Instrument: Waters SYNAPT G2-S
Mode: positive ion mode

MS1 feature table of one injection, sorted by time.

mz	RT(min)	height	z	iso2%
323.1947	20.59	3.7e2	-	-
797.7400	20.59	3.6e2	-	-
673.3425	20.59	3.5e2	-	-
523.5978	20.59	3.0e2	-	-
690.1979	20.59	2.8e2	-	-
502.3729	20.59	2.8e2	-	-
371.3228	20.59	2.7e2	-	-
717.3617	20.59	2.5e2	-	-
343.2959	20.65	5.5e2	-	-
415.2571	20.65	3.8e2	-	-
561.3758	20.65	3.3e2	-	-
266.1952	20.65	3.2e2	-	-
287.1259	20.65	2.3e2	-	-
117.1137	20.73	5.2e2	-	-
483.2167	20.73	4.9e2	-	-
262.1785	20.73	2.2e2	-	-
728.2288	20.79	8.3e2	-	-
786.5937	20.79	6.0e2	-	-
324.3246	20.79	4.8e2	-	-
794.7092	20.79	4.4e2	-	-
391.3399	20.79	3.1e2	-	-
567.3276	20.79	2.7e2	-	-
230.1504	20.87	5.9e2	-	-
347.3142	20.87	5.3e2	-	-
577.3721	20.87	3.8e2	-	-
709.4383	20.87	2.8e2	-	-
781.1335	20.93	5.8e2	-	-
585.2823	20.93	4.6e2	-	-
810.7591	20.93	4.0e2	-	-
101.0599	20.93	3.7e2	-	-
367.1516	20.93	2.0e2	-	-
368.4294	20.98	4.4e2	-	-
489.3215	20.98	4.0e2	-	-
611.3537	20.98	3.3e2	-	-
831.6729	20.98	3.3e2	-	-
527.2462	20.98	3.1e2	-	-
655.3823	20.98	2.6e2	-	-
487.5078	21.06	7.0e2	-	-
351.0965	21.06	5.0e2	-	-
823.7500	21.06	4.6e2	-	-
212.1642	21.06	4.3e2	-	-
268.9774	21.06	3.6e2	-	-
709.1278	21.06	3.2e2	-	-
452.3917	21.06	2.9e2	-	-
790.5843	21.06	2.6e2	-	-
461.1962	21.12	4.3e2	-	-
325.2112	21.12	3.7e2	-	-
410.1825	21.12	3.4e2	-	-
320.7163	21.12	3.4e2	-	-
335.1669	21.12	2.6e2	-	-
552.6339	21.20	4.0e2	-	-
410.1872	21.20	3.4e2	-	-
188.1291	21.20	3.4e2	-	-
570.4566	21.20	3.4e2	-	-
358.0672	21.20	3.1e2	-	-
405.2228	21.20	3.1e2	-	-
479.2752	21.20	2.9e2	-	-
424.3622	21.20	2.7e2	-	-
369.4271	21.20	2.6e2	-	-
728.2205	21.26	6.9e2	-	-
499.1505	21.26	5.5e2	-	-
468.3874	21.26	4.7e2	-	-
489.0544	21.26	4.1e2	-	-
280.0999	21.26	4.1e2	-	-
373.2188	21.26	3.8e2	-	-
223.0631	21.26	3.6e2	-	-
615.1763	21.26	3.3e2	-	-
526.4307	21.26	2.6e2	-	-
754.2357	21.26	2.1e2	-	-
708.1299	21.34	7.7e2	-	-
727.2166	21.34	6.8e2	-	-
520.3280	21.34	5.4e2	-	-
376.3557	21.34	4.8e2	-	-
517.3489	21.34	3.8e2	-	-
836.7735	21.34	3.2e2	-	-
253.1898	21.34	2.9e2	-	-
335.1258	21.40	4.4e2	-	-
820.7297	21.40	4.3e2	-	-
696.4374	21.40	3.6e2	-	-
357.0140	21.40	3.5e2	-	-
329.1898	21.40	3.1e2	-	-
445.2250	21.40	2.3e2	-	-
824.7677	21.46	4.8e2	-	-
312.3629	21.46	4.3e2	-	-
750.5618	21.46	3.2e2	-	-
149.0454	21.46	2.6e2	-	-
274.1703	21.53	3.9e2	-	-
324.3260	21.53	3.9e2	-	-
591.3827	21.53	3.5e2	-	-
672.5258	21.53	3.4e2	-	-
611.3566	21.53	3.1e2	-	-
652.4082	21.53	3.0e2	-	-
210.1574	21.59	4.5e2	-	-
323.1977	21.59	3.9e2	-	-
768.7034	21.59	3.1e2	-	-
102.9687	21.59	2.3e2	-	-
708.1231	21.67	8.3e2	-	-
459.4674	21.67	7.8e2	-	-
417.0299	21.67	4.4e2	-	-
299.1608	21.67	4.0e2	-	-
817.6629	21.67	3.5e2	-	-
228.1015	21.67	3.4e2	-	-
834.7555	21.67	2.6e2	-	-
497.2323	21.73	8.9e2	-	-
395.1673	21.73	5.3e2	-	-
608.3842	21.73	4.9e2	-	-
212.1644	21.73	4.3e2	-	-
266.1965	21.73	3.6e2	-	-
838.7726	21.73	3.1e2	-	-
752.2409	21.81	6.9e2	-	-
327.2041	21.81	5.7e2	-	-
665.4202	21.81	5.1e2	-	-
764.2120	21.81	4.9e2	-	-
343.2941	21.81	4.5e2	-	-
233.1632	21.81	3.4e2	-	-
729.2252	21.81	2.3e2	-	-
230.1514	21.87	6.6e2	-	-
222.1682	21.87	4.7e2	-	-
149.0599	21.87	4.6e2	-	-
824.7570	21.87	4.4e2	-	-
796.7399	21.87	4.1e2	-	-
439.1975	21.87	4.0e2	-	-
307.2021	21.87	3.6e2	-	-
328.2105	21.87	3.6e2	-	-
693.4583	21.87	3.5e2	-	-
503.3304	21.87	3.4e2	-	-
365.1346	21.87	3.3e2	-	-
551.4961	21.87	2.4e2	-	-
796.7322	21.93	4.9e2	-	-
782.7131	21.93	4.6e2	-	-
144.9275	21.93	2.9e2	-	-
731.1378	21.93	2.3e2	-	-
849.7607	22.01	4.8e2	-	-
407.3373	22.01	4.6e2	-	-
237.0790	22.01	4.5e2	-	-
823.7575	22.01	4.2e2	-	-
253.1910	22.01	3.0e2	-	-
805.4178	22.01	3.0e2	-	-
409.2718	22.07	5.2e2	-	-
170.1294	22.07	5.0e2	-	-
268.3010	22.07	4.5e2	-	-
763.1999	22.07	4.2e2	-	-
496.4192	22.07	3.6e2	-	-
335.1088	22.07	2.9e2	-	-
287.1253	22.07	2.8e2	-	-
489.3150	22.15	5.5e2	-	-
605.3984	22.15	5.0e2	-	-
347.3132	22.15	5.0e2	-	-
367.1542	22.15	4.2e2	-	-
312.3604	22.15	3.9e2	-	-
164.1063	22.15	3.7e2	-	-
459.2731	22.15	3.5e2	-	-
437.2058	22.15	3.3e2	-	-
845.6935	22.15	3.0e2	-	-
614.1842	22.20	9.0e2	-	-
410.1857	22.20	4.1e2	-	-
252.1690	22.20	4.0e2	-	-
389.2528	22.20	3.9e2	-	-
226.1429	22.20	3.8e2	-	-
101.0603	22.20	3.6e2	-	-
546.3972	22.20	3.3e2	-	-
359.2391	22.20	3.3e2	-	-
158.1903	22.20	2.4e2	-	-
313.3210	22.28	5.8e2	-	-
711.2046	22.28	5.6e2	-	-
499.1518	22.28	4.6e2	-	-
768.7035	22.28	4.2e2	-	-
836.7680	22.28	3.0e2	-	-
843.6741	22.28	2.9e2	-	-
329.1922	22.34	3.9e2	-	-
109.1012	22.34	3.8e2	-	-
388.2524	22.34	3.8e2	-	-
335.1666	22.34	3.6e2	-	-
369.4269	22.34	3.2e2	-	-
834.7485	22.34	3.1e2	-	-
567.3259	22.40	5.2e2	-	-
283.0462	22.40	4.7e2	-	-
489.3124	22.48	5.8e2	-	-
417.0331	22.48	4.7e2	-	-
296.2941	22.48	4.7e2	-	-
459.2801	22.48	3.0e2	-	-
311.2675	22.48	2.6e2	-	-
468.3941	22.48	2.5e2	-	-
849.7702	22.54	3.9e2	-	-
782.7248	22.54	3.5e2	-	-
297.2169	22.54	3.3e2	-	-
170.1179	22.54	2.9e2	-	-
154.1232	22.54	2.6e2	-	-
121.0395	22.54	2.2e2	-	-
541.2511	22.62	4.2e2	-	-
431.0852	22.62	2.8e2	-	-
820.7347	22.62	2.7e2	-	-
125.0824	22.62	2.3e2	-	-
401.2651	22.68	5.6e2	-	-
556.4386	22.68	5.4e2	-	-
335.1240	22.68	4.6e2	-	-
644.4939	22.68	4.3e2	-	-
552.6356	22.68	4.2e2	-	-
731.1301	22.68	4.1e2	-	-
432.2825	22.68	3.8e2	-	-
237.1609	22.68	3.8e2	-	-
193.1407	22.68	3.6e2	-	-
309.1875	22.68	3.3e2	-	-
787.5956	22.68	3.3e2	-	-
307.1975	22.68	3.1e2	-	-
337.1061	22.68	2.8e2	-	-
301.1622	22.76	5.0e2	-	-
805.2343	22.76	3.4e2	-	-
261.1964	22.76	3.0e2	-	-
429.2960	22.76	3.0e2	-	-
282.2060	22.76	2.8e2	-	-
305.1849	22.76	2.7e2	-	-
277.1917	22.76	2.6e2	-	-
240.9866	22.81	5.9e2	-	-
328.2105	22.81	4.3e2	-	-
635.4073	22.81	4.2e2	-	-
241.2350	22.81	4.1e2	-	-
181.0334	22.81	4.1e2	-	-
740.4633	22.81	4.0e2	-	-
516.5386	22.81	4.0e2	-	-
843.6789	22.81	4.0e2	-	-
761.3917	22.81	3.9e2	-	-
679.4444	22.81	2.6e2	-	-
393.2974	22.81	2.5e2	-	-
167.0334	22.81	2.1e2	-	-
824.7641	22.87	6.9e2	-	-
611.3552	22.87	4.8e2	-	-
837.7639	22.87	4.6e2	-	-
405.2228	22.87	4.5e2	-	-
170.1651	22.87	3.8e2	-	-
816.6522	22.87	3.1e2	-	-
709.4428	22.87	3.0e2	-	-
151.1234	22.87	2.2e2	-	-
210.1566	22.95	5.5e2	-	-
324.9867	22.95	4.1e2	-	-
817.6557	22.95	4.0e2	-	-
234.0817	22.95	3.8e2	-	-
805.4152	22.95	3.6e2	-	-
371.3262	22.95	3.5e2	-	-
551.5021	22.95	3.5e2	-	-
614.1834	23.01	8.1e2	-	-
823.7460	23.01	4.9e2	-	-
409.2679	23.01	4.7e2	-	-
332.2113	23.01	3.8e2	-	-
476.3088	23.01	3.4e2	-	-
520.3350	23.01	2.4e2	-	-
445.2247	23.01	2.3e2	-	-
283.0499	23.09	6.5e2	-	-
357.2401	23.09	5.6e2	-	-
343.0156	23.09	4.5e2	-	-
335.1674	23.09	4.1e2	-	-
519.1372	23.09	4.1e2	-	-
322.1329	23.09	4.0e2	-	-
429.3176	23.09	3.3e2	-	-
503.3328	23.09	3.2e2	-	-
231.1189	23.09	3.0e2	-	-
483.1788	23.09	2.9e2	-	-
290.0151	23.09	2.8e2	-	-
585.2862	23.15	5.9e2	-	-
796.7379	23.15	4.9e2	-	-
849.4419	23.15	4.4e2	-	-
268.9778	23.15	3.9e2	-	-
307.2032	23.15	3.8e2	-	-
632.1147	23.15	3.4e2	-	-
225.1597	23.15	3.3e2	-	-
274.1687	23.15	3.0e2	-	-
623.6179	23.15	2.8e2	-	-
436.3557	23.15	2.6e2	-	-
783.1350	23.23	6.7e2	1	-
323.1957	23.23	4.3e2	-	-
319.1156	23.23	4.3e2	-	-
287.1246	23.23	4.2e2	-	-
479.2778	23.23	4.1e2	-	-
825.7670	23.23	4.1e2	-	-
357.0119	23.23	3.8e2	-	-
607.3867	23.23	3.6e2	-	-
561.3752	23.23	3.3e2	-	-
193.1697	23.23	3.0e2	-	-
357.0706	23.29	6.4e2	-	-
717.3636	23.29	5.1e2	-	-
523.3063	23.29	4.5e2	-	-
786.6062	23.29	3.8e2	-	-
353.0769	23.29	2.9e2	-	-
635.4155	23.29	2.6e2	-	-
439.1936	23.35	8.2e2	-	-
311.2036	23.35	4.0e2	-	-
652.4012	23.35	3.1e2	-	-
351.1408	23.35	3.0e2	-	-
435.2499	23.35	2.9e2	-	-
355.2146	23.35	2.7e2	-	-
509.3580	23.42	6.5e2	-	-
673.3376	23.42	5.3e2	-	-
331.1509	23.42	5.0e2	-	-
278.1076	23.42	4.6e2	-	-
693.1836	23.42	4.3e2	-	-
101.0602	23.42	2.6e2	-	-
170.1176	23.42	2.5e2	-	-
195.1234	23.48	4.8e2	-	-
359.2381	23.48	4.2e2	-	-
556.4417	23.48	4.0e2	-	-
237.1595	23.48	3.9e2	-	-
538.1531	23.56	4.4e2	-	-
238.1795	23.62	4.1e2	-	-
649.4232	23.62	4.0e2	-	-
277.1899	23.62	3.7e2	-	-
835.7532	23.62	3.2e2	-	-
728.2155	23.62	2.8e2	-	-
311.2653	23.70	4.0e2	-	-
459.2742	23.70	4.0e2	-	-
694.1802	23.70	3.8e2	-	-
261.1944	23.70	3.6e2	-	-
409.2684	23.70	3.4e2	-	-
298.3461	23.70	3.1e2	-	-
165.1394	23.70	2.5e2	-	-
241.2712	23.76	6.6e2	-	-
783.1543	23.76	5.0e2	-	-
239.1762	23.76	4.1e2	-	-
166.1072	23.76	3.1e2	-	-
391.3400	23.76	2.6e2	-	-
516.5413	23.76	2.4e2	-	-
230.1512	23.82	6.7e2	-	-
193.1473	23.82	4.3e2	-	-
270.3152	23.82	3.6e2	-	-
489.0536	23.82	3.5e2	-	-
233.1629	23.82	3.4e2	-	-
820.7294	23.82	3.3e2	-	-
175.1457	23.82	3.1e2	-	-
210.1836	23.90	7.1e2	-	-
309.2210	23.90	5.1e2	-	-
389.2503	23.90	4.9e2	-	-
848.7632	23.90	4.7e2	-	-
119.0895	23.90	4.6e2	-	-
709.1185	23.96	4.6e2	-	-
250.1909	23.96	3.6e2	-	-
817.6628	24.04	5.5e2	-	-
600.4709	24.04	4.5e2	-	-
468.3872	24.04	4.1e2	-	-
726.2367	24.09	8.2e2	-	-
722.4961	24.09	6.9e2	-	-
816.6383	24.09	3.6e2	-	-
458.2708	24.09	2.5e2	-	-
838.2341	24.17	5.7e2	-	-
489.0535	24.17	3.6e2	-	-
313.3216	24.23	4.3e2	-	-
402.4094	24.23	2.9e2	-	-
751.5698	24.23	2.5e2	-	-
547.3615	24.23	2.3e2	-	-
222.1699	24.29	5.3e2	-	-
407.3345	24.29	4.7e2	-	-
533.3421	24.37	6.3e2	-	-
401.2628	24.37	5.4e2	-	-
837.7634	24.37	4.8e2	-	-
664.4440	24.37	4.3e2	-	-
702.4091	24.37	3.9e2	-	-
331.1532	24.37	3.6e2	-	-
477.3004	24.43	2.8e2	-	-
849.7629	24.43	2.6e2	-	-
328.2109	24.51	5.1e2	-	-
358.0436	24.51	3.9e2	-	-
405.2253	24.51	3.1e2	-	-
320.2931	24.51	2.7e2	-	-
122.9808	24.57	3.0e2	-	-
694.1781	24.65	2.8e2	-	-
